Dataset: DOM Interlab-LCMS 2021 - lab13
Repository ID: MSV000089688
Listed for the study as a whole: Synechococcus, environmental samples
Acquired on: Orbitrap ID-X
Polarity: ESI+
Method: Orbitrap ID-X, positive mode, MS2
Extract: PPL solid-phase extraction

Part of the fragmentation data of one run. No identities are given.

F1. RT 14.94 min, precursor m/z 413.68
159.54:7 173.54:30 173.55:19 177.23:6 244.33:6 250.35:7 256.23:6 374.48:7 413.68:17 413.73:100

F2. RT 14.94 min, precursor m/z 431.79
105.14:9 147.24:19 148.22:100 149.23:9 165.27:62 173.54:7 309.63:34 310.62:10 310.64:5 431.79:40

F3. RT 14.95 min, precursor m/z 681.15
440.64:18 495.76:28 496.76:68 551.87:14 552.88:61 553.88:14 609.00:66 610.00:18 665.12:100 666.12:32

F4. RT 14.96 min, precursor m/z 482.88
89.15:56 130.22:7 133.22:43 173.55:7 177.29:16 195.32:5 239.39:5 283.46:100 284.46:14 482.88:4

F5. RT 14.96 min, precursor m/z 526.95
89.15:79 133.22:77 134.22:5 173.55:4 177.29:18 239.39:6 283.46:6 327.53:100 328.53:20 526.95:14

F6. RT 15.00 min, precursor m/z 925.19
173.53:34 173.55:64 285.29:54 299.36:30 355.42:100 356.42:43 357.42:24 359.38:46 360.39:26 371.47:26

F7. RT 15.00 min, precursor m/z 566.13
281.57:32 282.56:96 283.56:19 299.60:31 309.63:28 310.62:100 311.62:21 327.66:29 328.67:8 566.13:53

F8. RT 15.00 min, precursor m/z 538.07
173.54:3 281.57:34 282.56:100 283.56:22 299.60:36 300.61:7 538.07:31

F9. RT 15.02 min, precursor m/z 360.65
173.54:18 173.55:9 182.85:6 300.57:51 301.57:8 328.59:37 329.59:6 336.16:5 342.62:6 360.65:100

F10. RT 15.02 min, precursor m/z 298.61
64.80:6 81.29:7 102.19:7 137.22:6 141.94:7 173.55:12 258.53:18 262.62:7 298.61:60 298.64:100

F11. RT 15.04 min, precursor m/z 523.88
89.15:5 98.01:4 173.54:52 211.30:5 282.56:6 283.46:5 491.81:4 510.75:4 523.88:100 524.12:51

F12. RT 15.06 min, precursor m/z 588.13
86.06:2 89.15:2 101.76:2 130.91:2 134.58:2 173.54:16 173.55:4 283.54:3 588.05:2 588.13:100

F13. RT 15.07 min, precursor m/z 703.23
89.15:16 133.22:14 173.54:64 439.64:36 495.76:100 511.00:55 529.03:44 551.88:66 608.00:71 664.12:100

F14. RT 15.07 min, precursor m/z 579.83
173.54:53 296.59:18 310.62:23 323.66:22 341.69:20 503.74:39 504.75:24 535.80:24 579.83:100 580.16:25

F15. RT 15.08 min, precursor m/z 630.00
89.15:14 133.22:11 173.54:10 173.55:8 405.53:6 415.67:5 416.67:5 517.77:16 589.14:8 630.00:100

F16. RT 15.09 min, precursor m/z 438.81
89.15:50 130.22:4 133.22:46 151.25:5 173.55:5 177.29:8 239.39:100 240.39:7 357.50:9 421.77:7

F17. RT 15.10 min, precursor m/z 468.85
89.15:78 133.22:59 173.54:15 177.29:18 195.32:4 239.39:12 283.46:100 284.46:16 451.81:8 468.85:3

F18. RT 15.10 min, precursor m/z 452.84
89.15:53 90.15:3 133.22:43 151.25:5 173.54:2 177.29:8 195.32:4 239.39:100 240.39:8 435.80:5

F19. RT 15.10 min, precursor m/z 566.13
281.57:37 282.56:99 283.56:22 299.60:36 309.63:37 310.62:100 311.62:24 327.66:36 328.67:10 566.13:78

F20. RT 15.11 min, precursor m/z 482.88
89.15:86 133.22:61 173.54:6 177.29:21 195.32:4 239.39:6 283.46:100 284.46:16 465.84:5 482.88:5

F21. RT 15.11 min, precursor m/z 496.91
89.15:54 130.22:6 133.22:50 173.54:7 173.55:7 177.29:17 283.46:100 284.46:17 479.87:6 496.91:7

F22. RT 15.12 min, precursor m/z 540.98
89.15:80 133.22:85 134.22:7 173.55:11 177.29:16 239.39:8 327.53:100 328.53:21 523.94:8 540.98:12

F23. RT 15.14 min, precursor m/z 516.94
81.15:8 95.18:12 127.24:24 173.53:9 173.55:30 327.58:50 355.64:100 356.64:31 363.53:17 419.65:10

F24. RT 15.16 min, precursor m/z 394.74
89.15:46 107.18:4 130.22:5 133.22:28 151.25:4 173.54:15 177.29:6 195.32:100 196.32:7 377.70:4

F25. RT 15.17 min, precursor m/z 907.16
173.54:49 225.27:45 239.33:72 299.36:74 355.42:85 356.42:51 359.38:100 429.51:81 430.52:53 840.33:46

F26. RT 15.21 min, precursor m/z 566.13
281.57:34 282.56:100 283.56:21 299.60:34 300.61:8 309.63:33 310.62:97 311.62:22 327.66:32 566.13:67

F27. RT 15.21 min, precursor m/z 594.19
173.54:11 173.55:2 282.56:2 309.63:37 310.62:100 311.62:26 327.66:33 328.67:9 594.19:42

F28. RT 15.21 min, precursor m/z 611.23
173.54:17 281.57:26 282.56:80 299.60:33 309.63:34 310.62:78 311.62:18 327.66:31 566.13:100 567.13:52

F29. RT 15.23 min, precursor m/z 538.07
173.54:3 281.57:33 282.56:100 283.56:22 299.60:28 300.61:8 538.07:25

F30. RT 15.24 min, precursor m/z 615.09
89.15:100 133.22:70 146.85:5 146.86:6 177.29:28 415.67:89 416.67:25 439.78:5 598.05:6 615.09:46

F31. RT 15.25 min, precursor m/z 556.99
89.15:90 133.22:88 134.22:7 173.54:18 177.29:29 327.53:9 371.60:100 372.60:19 539.95:8 556.99:26

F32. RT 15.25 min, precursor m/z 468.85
71.16:3 89.15:57 130.22:4 133.22:47 173.54:14 177.29:15 239.39:10 283.46:100 284.46:12 451.81:7

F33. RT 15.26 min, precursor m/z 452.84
89.15:44 133.22:35 151.25:3 173.54:4 177.29:5 195.32:4 239.39:100 240.39:9 435.80:5 452.84:2

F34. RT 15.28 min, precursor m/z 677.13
81.14:3 84.01:3 173.54:18 173.55:9 233.38:100 234.39:15 283.54:7 468.91:5 481.32:3 677.15:3

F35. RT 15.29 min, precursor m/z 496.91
89.15:78 133.22:69 173.54:11 173.55:22 177.29:21 249.32:7 283.46:100 284.46:52 327.53:12 481.85:12

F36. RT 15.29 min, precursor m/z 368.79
97.45:3 98.42:3 101.16:4 146.85:4 146.85:4 168.21:3 173.55:4 182.45:3 201.34:3 368.79:100

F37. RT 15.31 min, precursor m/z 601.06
89.15:93 133.22:88 173.54:28 177.29:25 327.50:25 415.67:100 416.67:29 453.81:24 560.07:19 601.06:41

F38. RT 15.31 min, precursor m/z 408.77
89.15:48 133.22:32 151.25:6 173.54:12 173.55:10 177.29:7 195.32:100 196.32:8 197.39:6 391.73:4

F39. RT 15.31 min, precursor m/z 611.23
282.56:35 282.58:17 283.56:30 300.61:16 310.62:31 311.62:35 327.66:14 328.67:18 567.13:100 568.14:23

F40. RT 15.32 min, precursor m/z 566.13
281.57:32 282.56:100 283.56:21 299.60:39 309.63:34 310.62:100 311.62:23 327.66:33 328.67:9 566.13:64

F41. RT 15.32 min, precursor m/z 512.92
89.15:70 133.22:71 134.22:4 173.54:12 177.29:18 283.46:11 327.53:100 328.53:16 495.88:9 512.92:14

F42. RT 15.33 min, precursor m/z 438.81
89.15:49 133.22:41 151.25:4 173.55:5 177.29:7 195.32:6 239.39:100 240.39:9 357.50:7 421.77:5

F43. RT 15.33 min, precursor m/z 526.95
89.15:71 133.22:69 134.22:8 173.54:15 177.29:16 283.46:6 327.53:100 328.53:16 509.91:6 526.95:14

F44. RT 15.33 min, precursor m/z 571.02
87.13:5 89.15:94 130.22:6 133.22:86 173.54:6 177.29:28 283.46:6 371.60:100 372.60:20 571.02:30

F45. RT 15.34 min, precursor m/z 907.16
173.55:40 225.27:32 239.33:87 299.36:71 355.42:96 356.42:49 359.38:78 429.51:100 430.51:53 840.33:58

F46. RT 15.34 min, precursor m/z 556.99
89.15:100 133.22:94 173.53:6 173.54:23 177.29:28 283.46:7 327.53:12 371.60:100 372.60:27 556.99:33

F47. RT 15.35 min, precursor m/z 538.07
173.54:4 225.33:5 281.57:32 282.56:100 283.56:20 299.60:30 300.61:8 537.91:61 538.07:33

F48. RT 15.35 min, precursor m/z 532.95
125.22:27 151.25:17 173.54:13 203.33:14 227.35:9 259.41:54 313.58:100 314.59:35 497.88:92 498.88:45

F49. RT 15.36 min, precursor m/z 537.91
173.55:3 225.33:3 281.57:35 282.56:100 283.56:10 299.60:32 300.61:3 537.91:29 538.07:39

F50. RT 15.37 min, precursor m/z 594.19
173.54:5 309.63:34 310.62:100 311.62:22 327.66:31 328.67:6 594.19:29

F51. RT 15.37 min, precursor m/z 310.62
135.18:33 136.17:6 146.84:7 146.85:11 161.26:29 173.54:9 199.69:7 270.55:6 310.55:18 310.62:100

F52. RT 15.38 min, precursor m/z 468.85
89.15:63 130.22:6 133.22:44 173.54:15 177.29:13 239.39:8 283.46:100 284.46:11 451.81:11 468.85:4

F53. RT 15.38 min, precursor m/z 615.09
87.13:7 89.15:100 131.20:7 133.22:88 134.22:7 173.54:23 177.29:27 415.67:89 416.67:23 615.09:51

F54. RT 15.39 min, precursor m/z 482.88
89.15:71 133.22:56 173.54:9 177.29:18 195.32:5 239.39:5 283.46:100 284.46:14 465.84:6 482.88:6

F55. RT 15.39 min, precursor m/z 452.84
89.15:56 90.15:3 133.22:38 151.25:6 177.29:9 195.32:5 239.39:100 240.39:9 371.53:4 435.80:6

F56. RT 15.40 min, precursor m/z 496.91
89.15:64 130.21:3 133.22:53 173.55:7 177.29:16 239.39:4 283.46:100 284.46:15 479.87:5 496.91:7

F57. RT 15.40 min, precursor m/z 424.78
89.15:54 133.22:45 151.25:5 173.54:4 177.29:7 195.32:10 239.39:100 240.39:9 343.47:6 407.74:10

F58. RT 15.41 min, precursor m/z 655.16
89.15:6 121.33:5 133.22:6 137.78:5 173.54:51 311.60:100 312.61:24 601.97:5 638.12:5 655.17:6

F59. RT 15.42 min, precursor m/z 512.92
89.15:86 133.22:83 134.22:6 173.54:9 177.29:21 239.39:8 283.46:16 327.53:100 328.53:17 512.92:17

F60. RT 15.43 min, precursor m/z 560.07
109.93:3 125.91:4 162.55:3 173.54:27 173.55:4 457.19:3 494.34:3 519.78:4 560.00:4 560.07:100

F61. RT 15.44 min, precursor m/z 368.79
101.16:4 110.24:3 139.22:3 154.79:3 173.54:4 173.55:20 247.68:3 256.60:3 300.10:3 368.79:100

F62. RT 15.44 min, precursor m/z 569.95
89.15:67 133.22:66 173.54:35 173.55:5 177.29:23 221.36:5 283.46:5 327.53:5 371.60:100 569.95:5

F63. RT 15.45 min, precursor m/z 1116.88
146.83:6 146.85:6 146.86:6 173.54:11 421.62:6 569.95:100 570.95:86 612.02:11 999.33:7 1055.55:7

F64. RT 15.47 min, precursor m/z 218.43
57.13:7 70.13:6 71.16:2 88.16:12 102.19:2 106.19:5 173.54:4 200.40:10 218.32:3 218.43:100

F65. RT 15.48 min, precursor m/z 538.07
173.54:4 281.57:34 282.56:100 283.56:22 299.60:32 300.61:8 537.91:5 538.07:32

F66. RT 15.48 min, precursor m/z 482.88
89.15:81 133.22:55 173.54:5 177.29:17 195.32:6 239.39:4 283.46:100 284.46:13 465.84:6 482.88:6

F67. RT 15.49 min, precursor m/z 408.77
89.15:38 130.22:3 133.22:27 151.25:4 173.55:11 177.29:6 195.32:100 196.32:7 197.39:4 391.73:5

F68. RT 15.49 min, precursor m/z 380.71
89.15:50 107.18:7 126.82:5 133.22:35 151.25:6 173.54:12 195.32:100 196.32:6 208.47:4 363.67:9

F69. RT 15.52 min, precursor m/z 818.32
173.54:41 173.55:100 192.96:10 353.62:14 430.11:11 553.10:12 592.08:67 593.09:51 741.62:12 818.32:26

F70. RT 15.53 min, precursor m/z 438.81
89.15:52 133.22:39 151.25:3 173.54:3 177.29:7 195.32:4 239.39:100 240.39:8 357.50:9 421.77:6

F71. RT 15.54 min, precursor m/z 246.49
57.13:3 70.13:5 88.16:10 102.19:2 106.19:8 173.54:10 202.42:2 228.46:7 246.47:2 246.49:100

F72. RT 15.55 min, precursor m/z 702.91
114.19:34 223.28:38 225.27:23 285.29:45 299.36:55 355.42:100 356.42:32 359.38:52 371.47:57 429.51:40

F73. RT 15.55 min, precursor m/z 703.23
114.19:47 285.29:48 299.36:69 355.42:95 356.42:100 359.38:58 360.39:49 371.47:55 372.47:58 430.52:51

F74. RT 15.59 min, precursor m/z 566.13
281.57:31 282.56:100 283.56:22 299.60:31 309.63:32 310.62:98 311.62:22 327.66:31 328.67:8 566.13:61

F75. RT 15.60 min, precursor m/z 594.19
173.55:5 309.63:33 310.62:100 311.62:20 327.66:32 328.67:8 594.19:45

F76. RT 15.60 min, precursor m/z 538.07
281.57:36 282.56:100 283.56:21 299.60:35 300.61:8 538.07:34

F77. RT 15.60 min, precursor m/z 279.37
111.10:1 135.62:1 173.54:11 177.29:1 201.25:3 219.27:43 220.28:1 279.37:100 279.40:2 279.49:3

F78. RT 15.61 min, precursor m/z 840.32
146.85:9 173.54:23 313.58:10 329.35:8 423.83:7 508.08:7 558.70:8 583.83:49 584.84:19 840.33:100

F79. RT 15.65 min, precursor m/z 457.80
155.17:5 173.54:8 173.55:20 308.60:11 323.62:14 324.62:5 330.65:5 457.73:11 457.77:10 457.80:100

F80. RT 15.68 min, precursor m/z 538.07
254.50:2 281.57:32 282.56:100 283.56:21 299.60:33 300.61:8 310.62:2 538.07:29

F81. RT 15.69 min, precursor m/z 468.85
89.15:62 133.22:48 173.54:14 177.29:18 195.32:5 239.39:9 283.46:100 284.46:15 451.81:8 468.85:3

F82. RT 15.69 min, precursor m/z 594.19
309.63:35 310.62:100 311.62:20 327.66:32 328.67:8 594.19:38

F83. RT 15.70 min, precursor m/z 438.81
89.15:48 130.22:6 133.22:44 151.25:4 173.55:7 177.29:9 195.32:5 239.39:100 240.39:8 357.50:9

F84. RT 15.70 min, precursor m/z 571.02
87.13:7 89.15:90 133.22:89 173.54:9 177.29:27 283.46:6 327.53:9 371.60:100 372.60:18 571.02:27

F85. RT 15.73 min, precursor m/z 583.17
173.54:21 173.55:4 281.57:44 282.56:100 283.56:20 299.60:51 300.61:8 531.86:3 538.07:92 539.07:44

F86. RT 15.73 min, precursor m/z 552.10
173.55:34 282.56:71 283.56:17 295.60:100 296.59:81 296.61:22 313.63:68 314.64:19 552.10:67 552.18:17

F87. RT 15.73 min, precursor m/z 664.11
383.52:11 439.64:43 495.76:100 496.76:32 551.88:55 552.88:22 566.13:11 607.99:63 609.00:39 664.12:72

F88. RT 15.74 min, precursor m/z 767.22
173.54:34 173.55:17 221.68:9 230.48:19 344.87:11 442.73:9 502.02:9 522.76:10 654.99:15 767.23:100

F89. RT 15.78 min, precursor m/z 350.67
89.15:58 116.07:7 133.22:8 133.37:8 148.32:7 151.25:100 161.54:7 173.55:20 183.36:9 203.14:7

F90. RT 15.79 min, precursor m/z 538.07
281.57:32 282.56:100 283.56:21 299.60:33 300.61:8 538.07:29

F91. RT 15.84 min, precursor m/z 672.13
89.15:16 110.01:2 133.22:17 146.86:2 173.54:5 177.29:5 233.38:100 234.39:14 439.76:6 459.74:12

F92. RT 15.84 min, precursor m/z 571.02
87.13:7 89.15:81 130.22:7 133.22:70 173.55:26 177.29:23 283.46:7 371.60:100 372.60:20 571.02:23

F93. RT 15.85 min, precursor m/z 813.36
109.21:4 173.54:11 239.47:6 313.58:100 314.59:31 465.71:5 539.82:15 540.83:5 552.05:38 553.06:33

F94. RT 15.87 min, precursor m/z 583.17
173.54:4 281.57:38 282.56:100 283.56:20 299.60:44 300.61:9 520.04:2 538.07:74 539.07:39

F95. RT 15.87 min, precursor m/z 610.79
221.30:20 239.33:18 282.56:34 285.29:31 299.36:26 310.62:28 355.42:100 356.42:28 566.13:54 610.79:25

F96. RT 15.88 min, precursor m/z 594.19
173.55:3 309.63:35 310.62:100 311.62:22 327.66:31 328.67:6 594.19:36

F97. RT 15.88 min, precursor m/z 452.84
89.15:56 133.22:46 151.25:5 155.22:3 177.29:8 195.32:4 239.39:100 240.39:9 371.53:4 435.80:4

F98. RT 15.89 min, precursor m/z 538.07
281.57:32 282.56:100 283.56:21 299.60:32 300.61:8 538.07:35

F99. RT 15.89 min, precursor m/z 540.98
89.15:72 133.22:67 173.54:22 283.56:55 284.57:49 285.57:26 301.61:20 327.53:100 328.53:22 541.08:74

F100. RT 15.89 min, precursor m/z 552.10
282.56:89 283.56:18 295.60:100 296.59:70 296.61:23 297.59:16 313.63:65 314.64:14 552.10:51 552.18:22

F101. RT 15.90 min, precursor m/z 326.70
81.03:3 89.15:5 91.07:3 132.41:3 173.54:17 186.40:3 186.41:6 266.91:2 326.67:3 326.70:100

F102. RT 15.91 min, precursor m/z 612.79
91.15:28 173.54:44 173.55:30 221.30:23 239.33:24 355.42:55 356.42:51 357.42:100 358.42:25 612.79:49

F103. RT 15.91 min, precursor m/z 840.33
173.54:42 198.44:25 313.58:50 341.64:44 485.09:25 539.82:26 580.11:50 583.83:32 584.84:100 585.83:59

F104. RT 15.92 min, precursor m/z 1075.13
173.54:79 281.57:48 282.56:100 282.58:27 283.56:77 299.60:50 300.61:24 538.07:59 539.07:98 540.08:38

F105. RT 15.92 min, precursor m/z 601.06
89.15:11 133.22:10 173.54:3 177.29:3 415.67:9 560.07:100 561.08:60 601.06:5

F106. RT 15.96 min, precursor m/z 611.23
281.57:31 282.56:83 285.29:30 299.36:24 299.60:40 310.62:48 355.42:70 356.42:100 566.13:72 567.13:36

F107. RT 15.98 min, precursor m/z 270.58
57.13:4 58.12:27 62.12:6 71.16:4 165.49:4 173.54:17 230.48:100 253.37:5 270.55:8 270.58:35

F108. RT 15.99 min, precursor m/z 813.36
95.18:5 173.54:7 173.55:13 239.47:10 313.58:100 314.59:33 539.82:17 540.83:6 552.05:42 553.06:34

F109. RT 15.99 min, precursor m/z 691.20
173.55:4 216.41:11 266.55:19 284.58:21 285.58:4 464.91:6 482.94:100 483.94:42 500.96:58 501.97:29

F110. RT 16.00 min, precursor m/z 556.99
81.03:9 89.15:100 133.22:75 159.12:11 177.29:22 217.14:21 227.18:21 371.60:81 372.60:21 556.99:24

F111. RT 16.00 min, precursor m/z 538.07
281.57:36 282.56:100 283.56:20 299.60:40 300.61:10 538.07:36

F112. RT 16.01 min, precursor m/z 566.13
227.18:43 281.57:29 282.56:84 282.58:36 283.56:94 300.61:31 310.62:72 310.64:32 311.62:100 328.67:34

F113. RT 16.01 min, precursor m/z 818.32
173.55:20 335.59:5 353.62:13 354.62:10 579.86:18 580.86:6 592.08:100 593.09:80 694.45:5 818.32:42

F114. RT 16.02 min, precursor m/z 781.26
164.49:4 173.54:21 173.55:17 314.87:4 359.95:4 368.59:4 454.34:4 713.20:100 714.21:64 748.42:4

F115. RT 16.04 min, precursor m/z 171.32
51.06:6 55.11:21 63.04:9 72.12:70 83.17:14 89.16:48 100.21:25 130.29:38 151.77:6 171.32:100

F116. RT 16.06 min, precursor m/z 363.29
89.15:23 91.07:100 133.22:11 146.84:5 146.85:7 151.25:8 159.12:50 173.54:4 195.32:18 227.18:25

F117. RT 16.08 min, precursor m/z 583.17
281.57:36 282.56:100 283.56:18 299.60:44 300.61:9 538.07:71 539.07:43

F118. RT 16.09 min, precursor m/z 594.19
173.54:3 173.55:3 309.63:32 310.62:100 311.62:23 327.66:26 328.67:7 594.19:35
